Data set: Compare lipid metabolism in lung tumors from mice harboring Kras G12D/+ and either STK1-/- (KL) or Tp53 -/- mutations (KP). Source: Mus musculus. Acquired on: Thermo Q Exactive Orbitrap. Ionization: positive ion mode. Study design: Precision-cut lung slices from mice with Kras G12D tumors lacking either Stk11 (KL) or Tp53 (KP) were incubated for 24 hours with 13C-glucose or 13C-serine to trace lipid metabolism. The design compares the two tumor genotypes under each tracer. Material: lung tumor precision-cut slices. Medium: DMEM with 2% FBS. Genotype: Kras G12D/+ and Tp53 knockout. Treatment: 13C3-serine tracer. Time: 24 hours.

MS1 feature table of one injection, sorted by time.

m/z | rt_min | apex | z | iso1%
528.308 | 7.38 | 1.5e6 | 1 | 31
322.274 | 7.38 | 1.1e6 | 1 | 21
336.311 | 7.38 | 8.6e5 | 1 | 20
546.355 | 7.38 | 3.3e6 | 1 | 29
319.284 | 7.38 | 2.0e6 | 1 | 20
327.229 | 7.38 | 1.1e6 | 1 | 19
448.339 | 7.38 | 8.4e5 | 1 | 29
310.352 | 7.38 | 8.3e5 | 1 | 10
568.337 | 7.38 | 5.0e5 | - | -
544.337 | 7.39 | 2.1e6 | - | -
315.174 | 7.40 | 4.6e6 | 1 | 25
676.416 | 7.40 | 9.5e5 | 1 | 38
309.349 | 7.41 | 4.2e6 | - | -
336.326 | 7.41 | 2.7e6 | 1 | 25
513.318 | 7.42 | 5.8e5 | 1 | 38
495.309 | 7.42 | 5.0e5 | - | -
475.297 | 7.43 | 2.4e6 | 1 | 25
436.282 | 7.43 | 9.7e5 | 1 | 25
492.324 | 7.43 | 9.1e5 | 1 | 33
331.320 | 7.43 | 4.9e5 | 1 | 17
482.405 | 7.43 | 4.9e5 | 1 | 32
476.275 | 7.44 | 4.6e6 | 1 | 21
285.242 | 7.44 | 8.7e5 | 1 | 20
303.253 | 7.44 | 4.6e5 | 1 | 21
302.305 | 7.45 | 9.6e5 | 1 | 34
504.344 | 7.45 | 6.0e5 | 1 | 27
506.360 | 7.45 | 5.0e5 | 1 | 34
498.256 | 7.45 | 4.5e5 | 1 | 21
325.235 | 7.45 | 4.9e5 | - | -
392.373 | 7.46 | 4.9e5 | 1 | 24
674.483 | 7.46 | 4.8e5 | 1 | 45
504.308 | 7.47 | 1.7e6 | 1 | 26
339.289 | 7.47 | 6.7e5 | 1 | 22
516.356 | 7.47 | 4.7e5 | 1 | 25
409.331 | 7.49 | 1.1e6 | 1 | 27
360.362 | 7.51 | 1.7e6 | 1 | 27
275.258 | 7.51 | 1.5e6 | 1 | 16
636.423 | 7.52 | 1.3e6 | 1 | 37
438.379 | 7.53 | 5.3e5 | - | -
286.310 | 7.54 | 5.0e5 | 1 | 19
462.298 | 7.55 | 1.3e6 | 1 | 24
352.321 | 7.56 | 3.2e6 | 1 | 22
411.369 | 7.56 | 4.6e5 | 1 | 22
572.371 | 7.57 | 9.1e5 | 1 | 31
482.405 | 7.57 | 5.5e5 | 1 | 27
374.303 | 7.57 | 5.0e5 | 1 | 28
694.465 | 7.58 | 9.4e5 | 1 | 40
560.311 | 7.58 | 6.8e5 | 1 | 29
528.308 | 7.58 | 4.9e5 | 1 | 26
638.439 | 7.58 | 1.8e6 | 1 | 36
537.368 | 7.58 | 1.1e6 | - | -
470.384 | 7.58 | 6.3e5 | 1 | 29
414.358 | 7.59 | 4.5e6 | 1 | 26
435.347 | 7.60 | 5.8e5 | 1 | 25
417.336 | 7.62 | 1.8e6 | 1 | 29
457.329 | 7.62 | 1.0e6 | 1 | 30
399.325 | 7.62 | 7.3e5 | 1 | 31
680.413 | 7.62 | 5.1e5 | 1 | 49
379.238 | 7.63 | 1.2e6 | 1 | 25
250.086 | 7.63 | 5.4e5 | 1 | 18
362.211 | 7.63 | 4.9e5 | 1 | 26
344.262 | 7.64 | 7.8e5 | 1 | 21
357.347 | 7.64 | 7.5e5 | 1 | 27
348.289 | 7.66 | 1.1e6 | 1 | 28
438.379 | 7.66 | 5.7e5 | - | -
524.272 | 7.66 | 4.9e5 | 1 | 27
578.381 | 7.66 | 4.6e5 | 1 | 32
502.290 | 7.67 | 4.8e6 | 1 | 25
688.499 | 7.67 | 2.1e6 | 1 | 42
587.355 | 7.67 | 9.9e5 | 1 | 28
530.324 | 7.67 | 9.9e5 | 1 | 29
349.259 | 7.67 | 6.0e5 | 1 | 16
360.352 | 7.67 | 5.9e5 | 1 | 22
548.371 | 7.68 | 1.0e6 | 1 | 33
353.245 | 7.68 | 9.4e5 | 1 | 25
403.305 | 7.69 | 3.0e6 | 1 | 24
473.340 | 7.69 | 2.3e6 | 1 | 25
693.454 | 7.69 | 2.1e6 | - | -
532.338 | 7.69 | 4.7e5 | - | -
321.227 | 7.69 | 4.6e5 | 1 | 17
704.447 | 7.70 | 5.1e6 | 1 | 36
425.287 | 7.70 | 3.1e6 | 1 | 24
602.371 | 7.71 | 2.6e6 | 1 | 27
620.381 | 7.71 | 1.3e6 | 1 | 32
672.525 | 7.71 | 5.3e5 | 1 | 31
355.252 | 7.71 | 4.9e5 | 1 | 16
672.421 | 7.72 | 1.0e6 | 1 | 37
642.364 | 7.72 | 9.1e5 | 1 | 32
365.277 | 7.72 | 6.2e5 | 1 | 20
301.211 | 7.72 | 2.5e6 | - | -
536.335 | 7.73 | 5.5e5 | 1 | 29
351.250 | 7.74 | 2.4e6 | 1 | 24
580.397 | 7.74 | 1.0e6 | - | -
439.378 | 7.74 | 6.5e5 | 1 | 30
317.247 | 7.75 | 8.3e5 | 1 | 20
311.258 | 7.75 | 6.2e5 | 1 | 20
572.371 | 7.76 | 2.5e6 | 1 | 30
329.268 | 7.76 | 1.8e6 | 1 | 20
269.247 | 7.76 | 9.1e5 | 1 | 18
594.353 | 7.76 | 6.5e5 | 1 | 32
